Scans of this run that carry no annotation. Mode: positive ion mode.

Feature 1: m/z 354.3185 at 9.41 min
85.0278	105
99.9869	150
101.0420	251
103.0581	135
107.0512	112
109.1017	123
111.0615	97
113.0803	146
131.0939	120
147.0832	236
149.0967	94
156.9005	105
167.1073	165
179.1798	131
182.9589	146
204.9977	123
211.2025	120
218.8956	157
226.9385	131
234.0503	109
235.0395	135
245.8926	94
253.2379	116
266.9288	105
277.8895	221
290.0606	116
293.2692	146
294.0740	165
294.8192	127
307.0424	101
312.8156	150
313.2949	135
315.1664	131
331.3032	999
332.3008	273
354.3140	554

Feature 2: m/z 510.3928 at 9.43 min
86.0971	104
104.1094	633
105.1130	146
124.9997	67
136.0077	58
141.0212	60
166.9772	41
181.0231	44
182.9529	44
184.0719	190
195.0689	41
206.9694	41
274.9487	51
285.9186	51
285.9896	48
288.9209	38
339.2015	43
350.9851	54
386.7219	43
391.2470	40
399.2748	48
410.1790	45
417.9041	48
426.1863	52
433.1884	75
441.2321	38
442.4870	38
446.9991	60
448.3070	47
450.1896	47
495.2585	40
499.0813	50
507.2296	57
507.3411	48
508.3803	133
510.3891	999

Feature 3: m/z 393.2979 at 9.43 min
113.0628	52
116.9649	45
132.9883	34
149.0265	50
177.0926	45
188.9622	28
214.8961	35
217.0526	46
221.0751	53
222.9851	39
242.9709	43
260.9875	53
267.2676	31
281.1711	55
282.8911	29
309.1612	53
312.9398	34
316.8538	32
321.1012	41
329.9544	29
331.1762	50
334.8861	42
335.1819	29
335.2108	49
350.2717	48
353.1995	41
353.2820	32
354.9184	50
359.2886	71
359.9087	27
364.1509	36
372.7969	35
372.9245	52
391.3057	42
391.7567	27
393.2965	999

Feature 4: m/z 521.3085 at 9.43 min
86.0980	179
90.0367	41
104.1088	298
119.0871	37
125.0000	166
136.9284	37
155.0753	40
166.0617	58
181.0514	38
184.0748	673
189.1028	36
190.8911	32
191.0639	33
192.0236	42
193.0904	41
213.1530	39
213.9795	34
238.9915	37
250.0719	33
299.1083	51
318.8668	33
337.0996	35
341.1978	37
341.3275	42
354.9890	35
367.2674	36
428.4858	47
437.1687	33
478.1579	43
500.1111	38
504.1937	33
506.3578	99
507.3772	36
507.4960	40
519.2594	33
521.3100	999

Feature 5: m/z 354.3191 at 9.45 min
75.0271	121
77.0048	232
85.1010	121
93.0356	144
95.0156	131
99.0654	362
101.0407	202
117.0747	225
120.9127	108
129.0724	134
143.0911	108
149.1347	121
159.0610	121
163.0674	131
169.0509	140
181.0831	153
182.9518	104
184.0742	108
186.9512	118
190.8491	108
195.0212	98
200.9654	104
209.1513	104
225.9460	98
230.1450	118
236.8811	118
237.1577	101
254.1313	104
257.2093	98
279.1961	124
291.2769	131
313.2912	424
330.9171	131
331.3011	999
333.3302	98
349.3065	114

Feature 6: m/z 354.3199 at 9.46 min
77.0058	340
79.0212	183
98.9756	151
99.0635	101
99.1134	101
109.0680	145
111.0657	135
113.0770	104
117.0786	176
131.0879	479
146.0488	189
152.9829	104
164.9803	180
179.0707	180
181.9489	117
182.0471	120
184.9586	139
184.9883	113
237.1066	104
250.0910	117
270.8160	123
273.1561	151
275.9273	129
276.1074	117
277.1559	126
294.8764	117
313.2919	211
314.2903	183
315.2830	113
325.0260	113
331.3005	999
332.3026	410
333.3027	180
338.8916	151
349.3197	419
354.3208	419

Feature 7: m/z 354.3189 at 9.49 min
77.0057	107
80.9492	110
83.0830	117
84.9600	114
85.0275	86
93.0354	165
97.1015	176
117.0794	107
121.0650	141
131.0901	100
139.0779	121
150.0091	110
166.9884	127
167.1303	117
199.8658	124
207.0652	103
223.0905	121
230.1364	158
242.0951	107
253.8394	200
260.9283	96
289.2501	110
293.2651	86
295.2850	121
300.9976	169
303.9658	86
304.9972	155
313.2928	699
325.2627	203
331.3020	999
332.3129	220
334.2545	186
343.2583	107
349.3089	203
352.1827	251
354.3184	830

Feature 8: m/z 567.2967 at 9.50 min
97.0694	131
104.1118	131
123.0419	125
123.0842	150
133.0831	106
137.0518	115
155.0139	135
177.0151	112
177.1103	118
204.0867	112
211.1004	218
213.0455	109
220.9040	135
241.1446	109
254.1087	109
310.0191	138
322.2095	118
335.7778	118
350.8546	109
387.1474	128
391.6891	131
414.8041	106
421.2356	224
439.7374	147
476.9702	150
477.0987	118
479.2482	579
479.3404	109
480.2432	224
495.5124	118
533.0538	135
544.1313	138
550.3581	106
551.7764	131
565.3399	989
567.2979	999

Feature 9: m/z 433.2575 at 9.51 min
108.0564	84
125.0984	97
131.0080	142
156.9959	105
157.0756	95
159.1202	84
181.1242	97
186.9887	108
201.0357	87
206.1445	69
209.0797	174
211.0068	95
220.9149	84
229.0011	105
268.0941	84
281.8651	82
312.0850	97
330.1967	74
332.0805	69
333.8547	127
344.1508	71
359.1780	79
364.4167	66
365.2166	90
367.2070	100
373.1870	84
377.1687	74
391.2671	116
393.2472	113
393.3118	103
397.8788	95
411.7811	71
413.2744	71
414.2567	74
414.3227	100
433.2561	999

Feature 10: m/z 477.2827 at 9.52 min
97.1008	128
101.0614	147
114.9550	160
166.1703	102
166.9451	99
171.0318	99
191.0345	115
214.9967	102
215.9045	102
230.0014	105
238.9732	102
248.9882	102
297.2411	89
314.2182	93
314.8644	121
320.9359	115
324.9477	112
332.0301	86
345.1752	86
355.3126	118
363.1773	89
364.2044	93
365.1595	156
368.1840	102
377.1686	99
389.1164	131
403.2264	115
404.1901	131
430.9300	105
436.1671	86
438.8884	86
446.1221	89
475.2718	86
475.3338	128
475.4105	102
477.2797	999

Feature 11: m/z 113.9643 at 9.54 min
75.9380	51
80.9946	104
81.9992	238
83.9246	62
90.9479	501
91.0016	391
92.0030	225
93.0198	104
99.0132	112
100.9438	70
101.0068	126
104.0095	94
104.9553	59
113.9647	999

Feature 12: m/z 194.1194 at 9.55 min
100.9730	130
107.9604	356
108.9627	72
117.0560	72
120.9700	80
123.0430	76
131.0023	221
135.0444	421
135.9602	85
151.9528	87
152.0018	28
153.9340	89
158.0246	78
159.0815	70
161.9221	65
164.9807	52
167.9494	63
169.9496	39
171.9585	43
188.9269	150
194.1186	999

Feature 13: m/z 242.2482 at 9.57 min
81.0727	127
96.9994	102
97.1011	93
100.0854	119
115.9578	141
123.0817	79
125.9861	68
127.9693	102
131.9552	93
146.1014	96
150.9580	113
165.0876	79
176.8842	130
182.0369	71
184.9552	85
187.0024	104
193.0389	119
199.9688	96
203.0616	113
208.0172	147
211.0864	104
215.0086	102
215.0791	104
220.1390	119
224.0211	96
242.2505	999

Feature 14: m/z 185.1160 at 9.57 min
84.9612	133
92.9051	180
107.9550	172
114.9640	191
115.9656	129
116.9684	94
117.9444	125
117.9613	148
125.9864	117
131.0019	152
135.9436	176
135.9904	98
139.9668	78
141.9178	113
143.9967	144
145.9289	98
145.9622	176
161.9695	449
185.1145	999

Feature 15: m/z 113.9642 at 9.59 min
82.9815	95
90.9489	208
91.0015	559
91.9655	119
92.0001	369
97.9691	83
98.0071	116
98.9747	131
99.0071	137
100.0052	226
108.0122	110
112.0077	101
113.9631	999

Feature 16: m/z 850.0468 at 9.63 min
115.0389	65
123.9955	65
147.0714	58
153.0287	64
175.1154	71
181.1239	71
191.9814	62
193.0746	56
205.1180	62
212.9154	65
223.0942	71
227.9623	67
234.9630	71
236.9595	95
299.9233	64
315.8414	71
344.1683	76
380.9095	67
403.1815	71
406.8080	65
425.2336	58
455.1629	64
455.7923	58
503.3326	74
520.3704	64
561.7128	78
627.1598	64
633.1419	83
758.9204	71
807.9944	999
809.0062	175
810.0140	64
819.1213	64
833.5096	79
846.5549	71
850.0537	339

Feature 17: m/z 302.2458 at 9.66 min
84.9393	63
131.9291	57
175.9750	52
179.0370	67
180.0045	61
187.8676	40
188.0612	91
191.0255	83
201.9534	59
205.0391	63
237.0080	61
238.0560	34
238.8322	79
258.9091	63
259.1703	59
264.8779	57
283.1816	59
283.2190	79
300.3286	52
302.2435	999

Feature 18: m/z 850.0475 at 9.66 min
86.0964	74
124.9969	66
174.9137	70
174.9422	62
184.0747	100
206.9772	90
216.9609	118
226.9146	86
227.9282	102
236.9583	64
237.0124	94
245.9370	88
289.9458	80
298.9128	74
299.9274	112
302.9349	74
311.1489	98
320.9328	76
354.8346	64
383.9065	66
412.9200	68
447.1428	106
461.3369	68
469.9195	64
551.1666	66
557.0215	72
563.9761	86
568.2432	64
570.2762	74
598.9990	70
623.3205	96
709.8834	64
737.7542	74
807.9940	999
810.0113	68
850.0554	128

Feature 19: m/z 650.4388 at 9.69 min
80.9483	19
81.0672	27
86.0991	42
125.0005	68
129.0883	24
145.0653	25
163.1155	23
164.0575	19
166.0632	19
184.0745	999
185.0768	79
222.8807	20
243.1181	36
257.1497	20
265.1438	28
275.9146	24
277.1461	28
277.2134	22
300.8661	23
303.1269	22
321.8442	27
322.8537	33
376.0711	25
387.2411	20
388.9170	22
422.1456	23
431.1873	20
446.7466	20
457.3188	26
524.9122	24
624.2048	21
629.0131	22
637.1023	20
646.8879	20
648.4382	62
650.4379	950

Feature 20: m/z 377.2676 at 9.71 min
89.0614	169
98.9777	134
111.0822	182
132.9661	117
136.9185	121
141.0154	78
149.0605	104
152.9496	95
171.1555	134
173.1342	121
176.9467	95
188.9871	182
191.0538	246
197.0488	268
199.0744	156
212.8102	91
221.0850	82
225.2509	48
262.8752	74
271.1027	156
293.0847	130
313.1099	112
317.2103	117
323.1248	143
329.1001	186
338.2695	104
339.7806	143
340.2966	160
359.2250	56
371.2754	95
375.1319	195
375.2529	91
375.3166	130
377.2671	999

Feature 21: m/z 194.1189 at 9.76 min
74.9782	138
84.9436	166
95.0892	182
107.9609	186
109.9589	182
113.9417	178
135.0423	704
135.1202	146
135.9216	105
151.9559	255
152.9531	315
153.0229	125
153.9474	97
163.0086	146
170.9407	109
177.0242	142
180.9210	138
192.1881	109
194.1151	999

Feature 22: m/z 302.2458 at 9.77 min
88.0778	49
124.0553	77
148.1170	54
166.9808	46
169.8991	51
173.0828	47
177.9605	61
185.1121	55
188.9508	46
195.1025	41
197.8993	46
201.9980	49
207.1022	37
211.1545	58
244.0707	41
264.9512	47
265.1232	60
270.0683	67
300.2964	63
302.2443	999

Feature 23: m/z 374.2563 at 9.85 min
83.0881	114
109.0994	125
111.0791	106
113.0597	114
123.0388	160
123.1165	80
129.0514	182
131.0050	118
135.0110	140
141.1298	137
146.9825	122
149.1314	148
161.1347	125
186.9429	99
193.0918	148
205.0169	144
241.0341	99
245.2287	311
248.9848	122
252.0590	140
254.2531	148
263.0897	110
263.2375	235
264.2397	399
265.2474	87
271.0453	156
291.2282	95
297.7007	91
306.2188	106
320.9971	80
332.9207	87
335.1654	99
337.2102	125
337.2782	213
349.0199	122
374.2604	999

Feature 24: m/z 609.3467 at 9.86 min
111.1165	177
123.0442	130
123.0844	145
143.0885	180
151.9645	139
165.0933	114
169.0514	104
173.1360	126
177.1103	104
184.0777	114
187.1333	104
195.0986	126
208.9748	149
235.1291	117
237.1115	117
275.8795	145
290.1445	104
304.9388	101
309.0966	145
318.2228	142
327.0457	126
331.2208	139
352.3215	123
372.8322	130
383.0915	126
403.0719	114
414.2418	126
422.7281	158
473.1355	126
549.0485	117
582.6177	164
602.3001	107
606.3295	139
606.3832	117
607.3298	155
609.3455	999

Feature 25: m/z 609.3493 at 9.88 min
114.9267	65
144.9681	84
153.0190	120
155.1035	89
157.0929	101
171.0562	77
184.0702	108
191.0353	86
199.0975	110
206.0212	98
209.0454	72
223.0717	79
229.0625	93
233.8993	77
271.1133	77
273.0049	113
309.0973	67
318.1737	77
323.7646	110
329.1471	105
333.1558	165
351.1831	156
381.7463	77
412.0809	67
432.1717	79
472.4654	96
479.3348	86
526.8872	67
563.7902	67
564.9097	81
568.0432	67
572.4233	77
588.0658	79
606.3733	108
607.3268	120
609.3463	999

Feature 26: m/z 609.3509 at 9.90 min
175.1312	103
177.1108	152
184.0643	138
197.0544	88
202.0765	100
213.0341	176
229.1291	123
256.8150	100
260.8739	94
283.0243	88
287.1599	138
319.8774	105
329.1359	105
331.1754	91
332.1432	105
333.1529	691
335.1527	123
335.1911	146
361.2116	190
367.8821	126
378.1400	105
387.2059	114
405.2271	146
436.2364	91
446.8126	120
450.2853	94
473.8124	94
494.9670	105
528.9424	91
547.3187	100
564.3785	158
572.0604	108
586.3242	100
606.3547	91
607.2892	97
609.3471	999

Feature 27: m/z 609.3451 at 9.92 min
85.0276	59
86.0970	59
121.1024	63
136.0836	65
155.0885	88
184.9867	69
194.0836	80
207.0655	76
223.0975	90
225.0697	67
228.0871	88
297.1439	84
312.9447	76
327.3385	76
332.1456	84
333.1472	116
338.2085	67
344.3073	76
346.9784	61
353.0347	78
370.9039	63
375.2897	61
399.1482	97
433.1857	65
444.7913	76
446.2514	69
532.3994	84
540.8881	65
543.9839	67
554.3284	65
567.8875	63
573.4543	67
606.3208	130
607.2009	67
607.3254	99
609.3490	999

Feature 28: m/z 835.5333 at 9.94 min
86.0989	270
95.0870	127
99.0854	143
104.1092	132
153.0583	90
184.0748	999
199.0389	77
234.0994	85
239.1643	92
246.9384	95
288.0002	114
293.2888	82
309.9496	100
319.1149	82
319.1885	85
320.9948	95
326.7729	114
361.1519	90
373.1367	137
466.6568	100
548.1860	95
575.5103	666
576.5149	481
594.0046	79
602.5347	87
648.5263	90
773.5210	108
773.9374	124
777.0221	98
786.5675	95
786.9774	87
793.0192	90
831.5723	248
832.5775	185
832.6230	87
833.5907	188

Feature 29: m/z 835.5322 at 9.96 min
81.0735	99
99.0794	146
109.0957	103
132.9904	122
137.0977	119
146.9831	238
175.1511	96
178.9997	99
184.0730	999
185.0728	235
239.2311	119
268.9866	116
320.8321	103
333.1416	109
349.9811	103
357.0590	112
392.8279	99
407.0627	106
418.9330	122
431.2396	99
444.1520	103
468.3362	116
485.1949	122
490.8474	119
518.2946	195
534.0679	99
536.8965	122
554.1803	122
575.5088	982
576.5048	149
577.5046	99
599.5205	202
662.4632	103
755.8690	106
832.5679	122
833.6033	132

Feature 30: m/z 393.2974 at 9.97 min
99.0638	60
123.0409	48
129.9961	42
138.9877	48
149.0224	46
152.0068	66
155.1039	54
156.9963	39
179.0916	42
187.0272	42
190.9557	39
219.9540	49
223.0658	55
223.1147	54
257.2632	46
272.8905	51
277.1825	45
301.9215	43
303.1816	46
317.1817	140
332.8350	37
333.2753	58
335.1902	45
336.1898	55
341.0348	73
341.2551	69
347.2974	45
349.2919	45
350.7903	54
353.2785	58
356.1832	75
367.1680	42
372.8786	51
390.7325	42
391.1837	46
393.3003	999

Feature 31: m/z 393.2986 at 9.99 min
140.9208	73
156.8956	51
163.9966	51
165.0873	63
167.0707	56
177.0306	49
182.0831	47
182.9589	47
191.0680	75
196.9841	44
209.0334	80
211.8933	47
229.0603	68
239.1254	41
256.1199	63
265.9605	73
275.0496	54
290.0817	98
297.0055	41
303.1871	63
306.2755	63
320.1419	56
328.9784	46
347.1581	63
347.2995	42
349.7752	54
349.8065	49
351.1109	49
354.9014	58
359.2841	85
360.2789	66
368.2823	113
368.7844	46
370.7933	78
374.8080	46
393.2982	999

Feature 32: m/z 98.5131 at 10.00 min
77.9995	96
80.9449	69
82.9969	102
86.0068	228
87.0045	999
87.0492	189
88.0061	148
96.0114	864

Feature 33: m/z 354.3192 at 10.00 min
75.0258	56
77.0049	146
85.0470	85
89.0402	80
93.0380	58
98.9179	55
103.0568	51
117.0725	138
121.0691	128
128.1098	63
129.0711	63
131.0914	131
147.0827	120
153.1118	93
164.1198	59
164.9300	58
176.1137	72
178.0978	58
187.1577	63
200.9643	53
209.0837	71
249.9325	53
294.1621	58
311.3079	67
313.2958	340
314.2934	117
315.1877	59
318.8906	51
325.1691	67
328.9464	59
331.3033	999
332.3058	237
333.3056	172
338.3466	53
349.3127	79
354.3180	407

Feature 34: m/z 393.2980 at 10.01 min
140.9543	67
173.9926	46
182.9458	31
192.8471	50
195.0462	76
195.0755	67
205.9754	90
206.9715	31
208.8554	46
209.9972	45
217.1930	69
238.9481	31
265.1137	74
269.1757	60
273.1548	65
279.1046	62
309.1453	57
321.1885	55
333.8715	52
339.1922	69
347.1920	33
350.0174	57
350.2707	21
353.3075	45
355.7168	65
356.1435	65
363.0458	79
373.0107	69
391.2173	65
393.3000	999

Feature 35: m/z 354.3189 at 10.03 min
75.0267	100
77.0076	450
85.1030	78
89.0415	103
90.9792	78
95.0865	88
97.0497	81
99.0655	151
101.0433	83
113.0453	95
113.0800	186
119.0681	90
131.0895	105
135.0838	151
146.1083	88
147.0839	154
166.9784	83
169.1443	81
181.0869	120
185.1095	90
225.0397	83
226.1518	81
231.2100	90
242.8604	88
257.1621	98
313.2949	325
314.0954	105
314.2817	112
314.6807	98
330.2419	85
331.3012	999
332.3149	166
339.2584	110
349.2978	88
350.3051	81
354.3178	303

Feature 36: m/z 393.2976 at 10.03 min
113.0651	65
113.1355	47
123.0452	69
131.0021	54
135.0441	42
149.0269	83
165.0925	35
168.0416	30
177.9345	27
179.9271	37
179.9886	28
210.1261	58
211.0654	45
212.8601	35
216.0027	37
223.1118	42
226.8977	61
231.0749	59
234.9308	28
239.0439	41
279.0050	38
299.8807	55
318.0543	42
323.1983	34
330.0090	65
333.1954	24
337.1228	31
350.1178	45
355.1912	79
359.4168	61
368.7884	55
375.2699	37
377.2965	55
384.2091	64
391.2482	23
393.2963	999

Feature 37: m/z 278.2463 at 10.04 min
83.0872	92
85.0994	110
100.0762	74
105.0351	127
135.1202	65
137.1373	80
140.9651	65
149.0191	107
151.0075	86
161.0234	95
168.9768	116
179.1116	142
183.0990	136
196.8547	107
207.0123	59
245.2200	86
258.0302	83
261.2182	83
266.9953	33
278.2448	999

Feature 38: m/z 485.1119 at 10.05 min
86.0978	35
137.0615	47
148.0680	48
148.9410	45
156.1483	43
179.0654	43
186.9376	43
209.0375	48
222.9988	39
224.0709	60
225.0659	80
227.0333	33
228.0411	40
253.9498	37
278.8477	40
285.1357	41
326.2619	56
335.0767	59
337.9171	43
338.9417	54
342.3036	39
343.1934	43
368.1569	37
370.1861	40
374.9762	66
419.2229	43
435.1384	45
438.2578	35
447.2619	37
467.3398	57
468.8427	36
469.3605	45
482.2669	44
482.3409	95
483.2144	57
485.1125	999

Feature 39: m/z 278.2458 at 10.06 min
83.0845	63
93.0744	133
100.0806	168
112.9664	82
114.0902	101
141.1657	92
151.1477	76
179.0481	104
193.0011	85
213.0452	114
224.2050	89
225.0237	98
225.1499	142
239.8971	76
247.9555	114
259.0834	89
266.9980	57
278.2445	999

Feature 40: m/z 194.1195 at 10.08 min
100.9680	117
108.9604	58
109.1044	183
116.9688	276
125.0575	120
135.0443	470
148.1081	74
149.0116	144
152.9283	109
164.9868	124
170.9602	152
171.1127	140
171.9603	155
172.9711	70
187.9809	152
194.1172	999

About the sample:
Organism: Mus musculus
Instrument: maXis 4G
Preparation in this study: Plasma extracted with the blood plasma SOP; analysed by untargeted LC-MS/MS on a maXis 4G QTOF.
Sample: group: germ-free mouse
Study: Nobel twin study blood plasma
Tags: blood, serum, twins, NAFLD, Cirrhosis
